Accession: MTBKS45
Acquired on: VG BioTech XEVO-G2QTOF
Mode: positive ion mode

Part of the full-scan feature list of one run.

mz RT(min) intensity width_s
158.006 13.43 3.4e2 1
258.884 13.44 6.6e2 1
114.974 13.44 3.6e2 0
114.966 13.44 3.2e2 1
140.996 13.44 5.2e2 1
110.021 13.44 4.3e2 3
241.885 13.45 6.2e2 3
145.959 13.45 3.6e2 1
169.978 13.45 5.0e2 1
303.882 13.45 3.2e2 1
89.941 13.46 3.9e2 1
158.002 13.46 3.6e2 2
136.954 13.46 3.7e2 2
187.957 13.46 3.6e2 0
100.933 13.47 3.3e2 1
303.883 13.47 3.8e2 4
262.858 13.48 4.6e2 1
145.955 13.48 5.8e2 8
154.994 13.48 3.3e2 3
258.883 13.49 7.3e2 3
140.995 13.49 3.7e2 1
235.872 13.49 3.3e2 1
453.789 13.49 3.4e2 3
114.972 13.49 4.7e2 6
235.869 13.49 3.6e2 2
187.959 13.52 4.7e2 2
100.932 13.52 4.1e2 2
184.963 13.52 3.2e2 6
154.968 13.53 4.0e2 3
156.969 13.54 6.7e2 1
276.896 13.54 3.8e2 1
303.886 13.54 3.7e2 1
146.938 13.55 5.4e2 3
131.970 13.55 3.5e2 1
258.889 13.56 5.7e2 1
154.966 13.56 4.5e2 2
111.019 13.56 3.7e2 1
161.972 13.56 4.8e2 2
262.859 13.56 3.7e2 2
114.972 13.57 5.1e2 2
241.885 13.57 4.0e2 2
262.857 13.58 3.2e2 1
169.978 13.58 3.4e2 0
154.969 13.59 3.8e2 2
114.969 13.59 4.1e2 1
161.970 13.59 4.6e2 2
258.889 13.60 5.2e2 1
262.859 13.61 4.6e2 1
136.950 13.61 3.4e2 1
187.962 13.61 3.7e2 3
145.955 13.61 5.7e2 3
146.939 13.61 5.3e2 1
156.968 13.61 5.0e2 1
136.953 13.62 4.2e2 1
258.886 13.63 5.2e2 3
146.935 13.63 3.5e2 0
154.969 13.63 4.2e2 1
142.964 13.63 5.4e2 2
159.960 13.63 4.1e2 1
182.964 13.64 3.6e2 3
114.973 13.64 3.5e2 1
263.866 13.64 4.0e2 2
136.950 13.65 3.8e2 1
258.890 13.66 4.9e2 1
241.886 13.67 5.0e2 4
136.952 13.67 4.6e2 0
142.965 13.68 4.5e2 1
89.940 13.69 3.3e2 1
136.953 13.69 5.7e2 1
146.938 13.70 6.8e2 1
182.960 13.71 4.5e2 1
184.984 13.71 5.4e2 1
186.982 13.71 3.4e2 2
182.985 13.72 6.7e2 1
146.936 13.72 3.8e2 1
145.954 13.72 4.2e2 1
111.020 13.73 4.1e2 1
154.968 13.73 3.7e2 1
97.967 13.73 4.9e2 1
171.149 13.74 3.2e2 1
107.953 13.74 5.6e2 1
159.971 13.76 5.2e2 1
156.965 13.76 4.8e2 2
145.959 13.76 3.8e2 1
187.960 13.76 3.3e2 2
184.986 13.76 4.4e2 2
155.004 13.76 3.5e2 1
136.953 13.77 4.3e2 2
182.988 13.78 5.5e2 2
241.885 13.78 3.5e2 2
136.948 13.78 3.8e2 1
156.968 13.79 4.0e2 2
262.858 13.79 3.3e2 2
142.964 13.80 4.0e2 2
145.953 13.80 3.8e2 1
182.965 13.81 3.9e2 0
156.966 13.82 4.0e2 1
171.150 13.82 3.3e2 1
182.985 13.82 6.5e2 3
262.859 13.82 3.3e2 1
